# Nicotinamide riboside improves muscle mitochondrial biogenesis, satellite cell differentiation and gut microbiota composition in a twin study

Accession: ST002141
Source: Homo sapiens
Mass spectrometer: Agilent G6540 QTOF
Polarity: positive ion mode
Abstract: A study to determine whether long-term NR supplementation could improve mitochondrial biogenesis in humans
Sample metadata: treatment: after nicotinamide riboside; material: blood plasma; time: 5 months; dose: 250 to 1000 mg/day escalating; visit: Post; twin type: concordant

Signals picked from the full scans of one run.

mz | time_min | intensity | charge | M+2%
182.081 | 5.33 | 9.0e4 | 1 | 1
204.058 | 5.33 | 2.7e4 | - | -
165.055 | 5.33 | 9.0e3 | - | -
136.076 | 5.33 | 6.8e3 | 1 | -
220.036 | 5.33 | 5.7e3 | - | -
226.045 | 5.33 | 3.5e3 | - | -
430.160 | 5.34 | 3.3e3 | 1 | 10
276.143 | 5.38 | 2.3e3 | - | -
385.121 | 5.39 | 3.8e3 | - | -
143.082 | 5.40 | 3.7e3 | - | -
360.323 | 5.41 | 8.7e3 | - | -
144.102 | 5.41 | 3.3e3 | - | -
383.116 | 5.42 | 9.5e4 | 1 | -
104.071 | 5.45 | 8.6e3 | 1 | -
122.081 | 5.46 | 7.6e4 | 1 | -
361.326 | 5.48 | 2.6e3 | 1 | -
173.092 | 5.49 | 7.1e3 | 1 | -
203.053 | 5.52 | 3.0e5 | - | -
219.027 | 5.52 | 2.0e4 | - | -
198.097 | 5.52 | 7.1e3 | - | -
205.058 | 5.52 | 4.3e3 | - | -
141.066 | 5.53 | 4.5e3 | - | -
176.128 | 5.56 | 4.4e3 | - | -
143.082 | 5.57 | 9.4e3 | - | -
169.986 | 5.57 | 5.9e3 | - | -
420.015 | 5.58 | 3.8e3 | - | -
126.022 | 5.59 | 1.1e4 | - | -
523.048 | 5.59 | 6.0e3 | - | -
398.033 | 5.59 | 5.2e3 | - | -
773.077 | 5.59 | 3.6e3 | - | -
251.037 | 5.59 | 3.6e3 | - | -
795.059 | 5.59 | 2.7e3 | - | -
545.031 | 5.59 | 2.3e3 | - | -
148.004 | 5.60 | 2.5e3 | - | -
192.124 | 5.63 | 4.9e3 | - | -
224.128 | 5.66 | 8.7e3 | 1 | -
64.016 | 5.66 | 5.5e3 | - | -
226.952 | 5.66 | 3.9e3 | - | -
189.124 | 5.68 | 2.8e3 | - | -
122.081 | 5.70 | 1.2e5 | 1 | 1
129.066 | 5.70 | 2.4e3 | - | -
104.071 | 5.71 | 8.3e3 | 1 | -
195.123 | 5.75 | 4.4e3 | - | -
132.077 | 5.77 | 4.6e5 | 1 | 1
263.147 | 5.77 | 2.9e4 | 1 | -
154.059 | 5.77 | 8.3e3 | - | -
151.096 | 5.83 | 3.8e3 | - | -
122.081 | 5.84 | 7.7e4 | 1 | -
104.071 | 5.84 | 5.9e3 | - | -
90.055 | 5.85 | 5.0e4 | 1 | -
217.130 | 5.86 | 7.9e3 | 1 | -
189.124 | 5.86 | 5.2e3 | - | -
129.066 | 5.90 | 2.0e5 | 1 | -
83.061 | 5.90 | 6.8e3 | - | -
118.061 | 5.91 | 1.4e4 | 1 | -
147.113 | 5.92 | 5.9e3 | 1 | -
102.054 | 5.98 | 5.1e3 | - | -
123.085 | 5.98 | 2.7e3 | - | -
120.065 | 5.99 | 5.9e4 | - | -
74.060 | 5.99 | 8.8e3 | 1 | -
130.062 | 5.99 | 2.7e3 | - | -
175.108 | 6.02 | 2.5e4 | 1 | -
197.090 | 6.02 | 3.3e3 | 1 | -
391.284 | 6.05 | 2.5e3 | - | -
134.081 | 6.09 | 8.4e3 | - | -
122.081 | 6.10 | 4.7e4 | - | -
76.039 | 6.10 | 7.7e3 | - | -
104.071 | 6.11 | 3.4e3 | - | -
198.128 | 6.11 | 2.2e3 | - | -
269.125 | 6.16 | 6.1e3 | 1 | -
166.053 | 6.26 | 3.7e3 | - | -
191.040 | 6.29 | 3.2e3 | - | -
169.059 | 6.30 | 2.6e4 | 1 | -
185.032 | 6.30 | 4.3e3 | - | -
365.105 | 6.30 | 2.9e3 | - | -
478.038 | 6.30 | 2.1e3 | 1 | -
147.077 | 6.31 | 6.6e5 | 1 | 1
130.050 | 6.31 | 1.5e5 | 1 | 1
84.044 | 6.31 | 8.0e3 | - | -
101.071 | 6.31 | 6.6e3 | - | -
229.118 | 6.31 | 2.8e3 | 1 | -
410.050 | 6.31 | 2.7e3 | - | -
191.114 | 6.31 | 2.4e3 | - | -
342.063 | 6.31 | 2.3e3 | - | -
106.050 | 6.35 | 4.5e3 | - | -
130.159 | 6.35 | 2.1e3 | - | -
122.081 | 6.36 | 1.9e4 | - | -
188.176 | 6.38 | 3.6e3 | - | -
258.110 | 6.41 | 2.3e4 | 1 | -
368.999 | 6.41 | 4.3e3 | - | -
133.061 | 6.42 | 2.8e4 | 1 | -
479.070 | 6.42 | 2.6e3 | - | -
87.055 | 6.42 | 2.4e3 | - | -
315.080 | 6.44 | 1.6e4 | 1 | -
693.026 | 6.44 | 1.2e4 | 1 | -
1038.030 | 6.44 | 6.5e3 | 1 | 37
714.001 | 6.44 | 2.3e3 | - | -
1384.039 | 6.44 | 2.1e3 | 1 | 33
293.099 | 6.45 | 1.1e5 | 1 | 2
347.018 | 6.45 | 3.0e4 | 1 | 3
